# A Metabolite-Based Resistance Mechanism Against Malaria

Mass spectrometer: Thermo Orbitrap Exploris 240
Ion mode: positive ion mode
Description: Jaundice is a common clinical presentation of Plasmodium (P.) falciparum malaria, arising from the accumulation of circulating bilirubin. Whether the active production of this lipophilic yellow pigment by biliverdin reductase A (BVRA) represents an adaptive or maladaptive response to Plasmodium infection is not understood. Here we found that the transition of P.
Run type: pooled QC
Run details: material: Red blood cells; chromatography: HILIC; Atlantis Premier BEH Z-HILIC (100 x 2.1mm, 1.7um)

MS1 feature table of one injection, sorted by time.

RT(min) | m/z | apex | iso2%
16.34 | 802.5762 | 1.4e5 | -
16.34 | 88.5737 | 1.4e5 | -
16.34 | 845.9404 | 1.2e5 | -
16.35 | 756.3489 | 2.3e5 | -
16.35 | 799.7871 | 2.1e5 | -
16.35 | 839.8330 | 1.9e5 | -
16.35 | 849.4397 | 1.2e5 | -
16.37 | 721.2399 | 5.3e5 | -
16.37 | 844.6068 | 3.0e5 | -
16.37 | 841.9991 | 2.8e5 | -
16.37 | 779.7907 | 2.7e5 | -
16.37 | 794.0498 | 2.0e5 | -
16.37 | 805.4238 | 1.7e5 | -
16.37 | 758.5005 | 1.7e5 | -
16.37 | 762.2967 | 1.3e5 | -
16.37 | 858.1147 | 1.2e5 | -
16.38 | 779.6085 | 5.1e5 | -
16.38 | 721.3827 | 5.1e5 | -
16.38 | 757.6017 | 4.3e5 | 66
16.38 | 756.4999 | 3.8e5 | -
16.38 | 796.0520 | 3.4e5 | -
16.38 | 813.2149 | 2.6e5 | -
16.38 | 813.0555 | 2.3e5 | -
16.38 | 896.2890 | 2.0e5 | -
16.38 | 797.7362 | 2.0e5 | -
16.38 | 800.4171 | 1.9e5 | -
16.38 | 839.8901 | 1.6e5 | -
16.38 | 88.5562 | 1.5e5 | -
16.38 | 714.7252 | 1.4e5 | -
16.38 | 756.7002 | 1.1e5 | -
16.38 | 300.2011 | 9.5e4 | -
16.40 | 838.7754 | 3.6e5 | -
16.40 | 794.6300 | 3.6e5 | -
16.40 | 756.3997 | 2.6e5 | -
16.40 | 798.6837 | 2.3e5 | -
16.40 | 813.3195 | 2.2e5 | -
16.40 | 888.4097 | 1.9e5 | -
16.40 | 759.9968 | 1.7e5 | -
16.40 | 857.7694 | 1.7e5 | -
16.40 | 794.1021 | 1.7e5 | -
16.40 | 858.5047 | 1.7e5 | -
16.40 | 837.8318 | 1.5e5 | -
16.41 | 839.5541 | 2.6e5 | -
16.41 | 805.6867 | 2.5e5 | -
16.41 | 765.5534 | 1.7e5 | -
16.41 | 890.1738 | 1.6e5 | -
16.41 | 845.4385 | 1.5e5 | -
16.41 | 837.0536 | 1.2e5 | -
16.43 | 846.7734 | 2.7e5 | -
16.43 | 893.6451 | 2.1e5 | -
16.43 | 837.8858 | 1.8e5 | -
16.43 | 805.8447 | 1.3e5 | -
16.44 | 840.4434 | 5.5e5 | -
16.44 | 887.0535 | 1.7e5 | -
16.44 | 889.4685 | 1.7e5 | -
16.44 | 795.4192 | 1.6e5 | -
16.44 | 896.7018 | 1.6e5 | -
16.44 | 721.5717 | 1.3e5 | -
16.44 | 93.5068 | 8.4e4 | -
16.46 | 797.5800 | 3.3e5 | -
16.46 | 842.9431 | 2.6e5 | -
16.46 | 857.1672 | 2.2e5 | -
16.46 | 793.2083 | 1.8e5 | -
16.46 | 721.5256 | 1.7e5 | -
16.47 | 796.2622 | 5.6e5 | -
16.47 | 796.3150 | 5.1e5 | -
16.47 | 799.4742 | 4.9e5 | -
16.47 | 838.8866 | 4.8e5 | -
16.47 | 844.5505 | 4.1e5 | -
16.47 | 794.8936 | 3.5e5 | -
16.47 | 796.4740 | 3.4e5 | -
16.47 | 723.1446 | 2.8e5 | -
16.47 | 757.7006 | 2.6e5 | -
16.47 | 813.1623 | 2.5e5 | -
16.47 | 843.0539 | 2.4e5 | -
16.47 | 723.2399 | 2.4e5 | -
16.47 | 760.0478 | 2.3e5 | -
16.47 | 889.5274 | 2.3e5 | -
16.47 | 794.9985 | 2.1e5 | -
16.47 | 838.3861 | 2.0e5 | -
16.47 | 846.6600 | 2.0e5 | -
16.47 | 802.2069 | 1.9e5 | -
16.47 | 894.4074 | 1.9e5 | -
16.47 | 794.1547 | 1.8e5 | -
16.47 | 847.2194 | 1.7e5 | -
16.47 | 88.5620 | 1.6e5 | -
16.47 | 843.2206 | 1.5e5 | -
16.47 | 800.5754 | 1.5e5 | -
16.47 | 714.8089 | 1.2e5 | -
16.47 | 93.4574 | 9.8e4 | -
16.49 | 796.1044 | 5.2e5 | -
16.49 | 759.4508 | 3.8e5 | -
16.49 | 759.6014 | 3.7e5 | -
16.49 | 805.5823 | 3.6e5 | -
16.49 | 837.9416 | 3.6e5 | -
16.49 | 858.2812 | 3.4e5 | -
16.49 | 850.3359 | 3.1e5 | -
16.49 | 757.6518 | 3.0e5 | -
16.49 | 839.1650 | 2.7e5 | -
16.49 | 888.3509 | 2.6e5 | -
16.49 | 802.2597 | 2.6e5 | -
16.49 | 858.3372 | 2.6e5 | -
16.49 | 894.4666 | 2.1e5 | -
16.49 | 805.7409 | 2.0e5 | -
16.49 | 890.2934 | 1.6e5 | -
16.49 | 759.0972 | 1.4e5 | -
16.49 | 756.1993 | 1.2e5 | -
16.49 | 848.1071 | 1.1e5 | -
16.49 | 721.0010 | 1.1e5 | -
16.50 | 891.2353 | 4.7e5 | -
16.50 | 721.1437 | 4.5e5 | -
16.50 | 889.6458 | 3.2e5 | -
16.50 | 891.5860 | 2.8e5 | -
16.50 | 796.6842 | 1.7e5 | -
16.50 | 886.5249 | 1.7e5 | -
16.50 | 885.5828 | 1.6e5 | -
16.52 | 887.2901 | 2.4e5 | -
16.52 | 758.8998 | 2.0e5 | -
16.52 | 795.0503 | 1.4e5 | -
16.52 | 813.3722 | 1.2e5 | -
16.54 | 888.1736 | 3.8e5 | -
16.54 | 844.4966 | 2.9e5 | -
16.54 | 858.1698 | 2.4e5 | -
16.54 | 850.5029 | 2.2e5 | -
16.54 | 805.4763 | 1.8e5 | -
16.54 | 755.0496 | 1.7e5 | -
16.54 | 896.9355 | 1.4e5 | -
16.54 | 151.0962 | 1.3e5 | -
16.54 | 888.7037 | 1.2e5 | -
16.55 | 757.0510 | 5.4e5 | -
16.55 | 844.2729 | 4.6e5 | -
16.55 | 759.6508 | 4.2e5 | -
16.55 | 794.9467 | 3.2e5 | -
16.55 | 839.2197 | 2.6e5 | -
16.55 | 758.6503 | 2.5e5 | -
16.55 | 889.4099 | 1.9e5 | -
16.55 | 888.7632 | 1.7e5 | -
16.55 | 793.8924 | 1.7e5 | -
16.55 | 896.8769 | 1.6e5 | -
16.55 | 800.9964 | 1.6e5 | -
16.55 | 795.2607 | 1.3e5 | -
16.55 | 795.6322 | 1.0e5 | -
16.57 | 840.2760 | 4.4e5 | -
16.57 | 759.1996 | 2.8e5 | -
16.57 | 840.1079 | 2.6e5 | -
16.57 | 888.4675 | 2.3e5 | -
16.57 | 837.3298 | 2.0e5 | -
16.57 | 756.5497 | 1.8e5 | -
16.57 | 886.2904 | 1.6e5 | -
16.57 | 847.6062 | 1.4e5 | -
16.57 | 760.6002 | 1.4e5 | -
16.57 | 88.5503 | 1.0e5 | -
16.58 | 796.1577 | 4.0e5 | -
16.58 | 794.6822 | 3.7e5 | -
16.58 | 892.9377 | 2.8e5 | -
16.58 | 838.6095 | 2.8e5 | -
16.58 | 858.2273 | 2.7e5 | -
16.58 | 795.1040 | 2.5e5 | -
16.58 | 841.9440 | 2.3e5 | -
16.58 | 813.2158 | 2.2e5 | -
16.58 | 723.3352 | 2.0e5 | -
16.58 | 795.3146 | 2.0e5 | -
16.58 | 805.5287 | 2.0e5 | -
16.58 | 759.7503 | 1.9e5 | -
16.58 | 798.9983 | 1.9e5 | -
16.58 | 795.8939 | 1.6e5 | -
16.58 | 793.9439 | 1.6e5 | -
16.58 | 760.3485 | 1.5e5 | -
16.58 | 801.4696 | 1.0e5 | -
16.58 | 98.9679 | 9.7e4 | -
16.60 | 759.3012 | 4.7e5 | -
16.60 | 837.2199 | 2.4e5 | -
16.60 | 841.9988 | 2.4e5 | -
16.60 | 756.9496 | 2.3e5 | -
16.60 | 813.1089 | 2.2e5 | -
16.60 | 813.2680 | 2.1e5 | -
16.60 | 839.4413 | 2.0e5 | -
16.60 | 845.7156 | 1.5e5 | -
16.60 | 803.4182 | 1.4e5 | -
16.60 | 793.4704 | 1.2e5 | -
16.61 | 794.5765 | 3.2e5 | -
16.61 | 840.8323 | 2.7e5 | -
16.61 | 843.1092 | 2.3e5 | -
16.61 | 837.1629 | 2.2e5 | -
16.61 | 723.3824 | 2.2e5 | -
16.61 | 796.5258 | 2.1e5 | -
16.61 | 758.6003 | 2.0e5 | -
16.61 | 757.9494 | 1.9e5 | -
16.61 | 801.2595 | 1.8e5 | -
16.63 | 837.8886 | 1.3e5 | -
16.63 | 300.2012 | 1.0e5 | -
16.64 | 759.7014 | 2.1e5 | -
16.64 | 805.8930 | 1.7e5 | -
16.66 | 800.4704 | 3.8e5 | -
16.66 | 794.0505 | 2.1e5 | -
16.66 | 800.3669 | 2.1e5 | -
16.66 | 758.7511 | 1.8e5 | -
16.67 | 894.4669 | 3.6e5 | -
16.67 | 172.1328 | 3.1e5 | -
16.67 | 844.7749 | 3.1e5 | -
